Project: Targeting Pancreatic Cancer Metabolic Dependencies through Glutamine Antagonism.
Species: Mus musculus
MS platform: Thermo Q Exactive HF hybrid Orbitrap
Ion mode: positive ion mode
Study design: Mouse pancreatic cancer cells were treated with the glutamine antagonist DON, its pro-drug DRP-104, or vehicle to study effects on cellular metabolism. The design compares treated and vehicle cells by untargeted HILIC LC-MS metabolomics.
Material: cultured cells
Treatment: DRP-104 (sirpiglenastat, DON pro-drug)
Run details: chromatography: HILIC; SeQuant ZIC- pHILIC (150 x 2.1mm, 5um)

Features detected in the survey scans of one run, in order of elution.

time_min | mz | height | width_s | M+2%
7.38 | 78.012 | 8.4e4 | 15 | -
7.38 | 139.089 | 5.9e4 | 18 | -
7.38 | 77.978 | 5.1e4 | 13 | -
7.38 | 221.091 | 5.0e4 | 22 | -
7.38 | 173.128 | 4.2e4 | 17 | -
7.38 | 387.152 | 3.8e4 | 19 | -
7.38 | 212.770 | 3.4e4 | 11 | -
7.38 | 339.621 | 3.4e4 | 30 | -
7.40 | 192.065 | 1.3e5 | 19 | -
7.40 | 132.129 | 9.8e4 | 19 | -
7.40 | 132.075 | 7.0e4 | 14 | -
7.40 | 212.829 | 4.7e4 | 9 | -
7.43 | 121.854 | 1.2e5 | 8 | -
7.43 | 78.012 | 1.1e5 | 6 | -
7.43 | 121.898 | 1.1e5 | 5 | -
7.43 | 77.989 | 1.0e5 | 10 | -
7.45 | 212.127 | 3.9e4 | 18 | -
7.47 | 126.077 | 1.6e5 | 15 | -
7.47 | 132.130 | 6.9e4 | 15 | -
7.47 | 178.107 | 5.6e4 | 13 | -
7.47 | 252.049 | 3.9e4 | 11 | -
7.49 | 359.102 | 1.1e5 | 26 | -
7.49 | 77.989 | 1.0e5 | 16 | -
7.49 | 217.068 | 3.6e4 | 11 | -
7.51 | 121.879 | 9.4e4 | 13 | -
7.51 | 78.014 | 7.8e4 | 5 | -
7.51 | 243.206 | 4.3e4 | 22 | -
7.53 | 121.877 | 1.5e5 | 7 | -
7.53 | 137.074 | 1.3e5 | 10 | -
7.53 | 200.048 | 6.8e4 | 16 | -
7.53 | 760.619 | 5.1e4 | 12 | -
7.55 | 212.151 | 2.3e5 | 69 | -
7.55 | 103.956 | 1.1e5 | 36 | -
7.55 | 212.829 | 5.2e4 | 11 | -
7.55 | 212.064 | 4.3e4 | 16 | -
7.57 | 78.001 | 9.3e4 | 12 | -
7.57 | 121.856 | 8.9e4 | 10 | -
7.57 | 204.056 | 7.9e4 | 12 | -
7.57 | 487.517 | 7.2e4 | 9 | -
7.57 | 219.098 | 4.8e4 | 21 | -
7.57 | 210.087 | 3.7e4 | 24 | -
7.57 | 515.411 | 3.3e4 | 36 | -
7.60 | 137.016 | 2.5e5 | 7 | -
7.60 | 78.002 | 9.2e4 | 13 | -
7.60 | 212.206 | 7.1e4 | 74 | -
7.60 | 332.095 | 6.1e4 | 26 | -
7.60 | 313.051 | 4.4e4 | 17 | -
7.60 | 217.107 | 3.3e4 | 55 | -
7.62 | 129.104 | 4.5e4 | 14 | -
7.62 | 162.076 | 4.4e4 | 9 | -
7.62 | 136.697 | 3.9e4 | 20 | -
7.62 | 561.154 | 3.6e4 | 20 | -
7.64 | 121.876 | 1.9e5 | 7 | -
7.64 | 121.854 | 1.6e5 | 7 | -
7.64 | 121.898 | 1.5e5 | 5 | -
7.64 | 110.071 | 9.4e4 | 20 | -
7.64 | 77.978 | 6.3e4 | 18 | -
7.64 | 160.097 | 4.2e4 | 25 | -
7.64 | 137.396 | 3.8e4 | 18 | -
7.64 | 336.325 | 3.7e4 | 55 | -
7.64 | 487.331 | 3.4e4 | 40 | -
7.64 | 336.180 | 3.3e4 | 31 | -
7.66 | 213.123 | 1.6e5 | 186 | -
7.66 | 78.013 | 1.2e5 | 11 | -
7.66 | 503.160 | 7.4e4 | 27 | -
7.66 | 78.024 | 6.8e4 | 7 | -
7.66 | 121.832 | 6.1e4 | 16 | -
7.66 | 212.035 | 3.4e4 | 10 | -
7.68 | 159.028 | 1.5e5 | 25 | -
7.68 | 78.001 | 1.3e5 | 11 | -
7.68 | 487.510 | 1.1e5 | 26 | -
7.68 | 745.417 | 5.8e4 | 9 | -
7.68 | 94.040 | 5.4e4 | 15 | -
7.68 | 373.212 | 4.3e4 | 16 | -
7.68 | 653.323 | 3.9e4 | 15 | -
7.68 | 392.286 | 3.3e4 | 38 | -
7.68 | 186.222 | 3.2e4 | 16 | -
7.71 | 136.064 | 2.3e5 | 7 | -
7.71 | 121.899 | 1.7e5 | 8 | -
7.71 | 77.990 | 1.5e5 | 12 | -
7.71 | 139.050 | 1.4e5 | 18 | -
7.71 | 93.045 | 1.2e5 | 20 | -
7.71 | 78.024 | 7.9e4 | 13 | -
7.71 | 77.978 | 7.3e4 | 15 | -
7.71 | 211.983 | 6.5e4 | 45 | -
7.71 | 162.076 | 6.5e4 | 8 | -
7.71 | 270.084 | 5.4e4 | 18 | -
7.71 | 87.094 | 4.6e4 | 8 | -
7.71 | 105.045 | 3.3e4 | 16 | -
7.73 | 78.012 | 1.7e5 | 23 | -
7.73 | 171.076 | 1.5e5 | 18 | -
7.73 | 78.001 | 1.3e5 | 13 | -
7.73 | 575.123 | 1.1e5 | 16 | -
7.73 | 132.074 | 9.0e4 | 10 | -
7.73 | 480.174 | 8.7e4 | 20 | -
7.73 | 139.052 | 5.7e4 | 18 | -
7.73 | 763.595 | 5.2e4 | 26 | -
7.73 | 89.055 | 4.9e4 | 10 | -
7.73 | 376.046 | 4.8e4 | 15 | -
7.73 | 78.018 | 4.3e4 | 10 | -
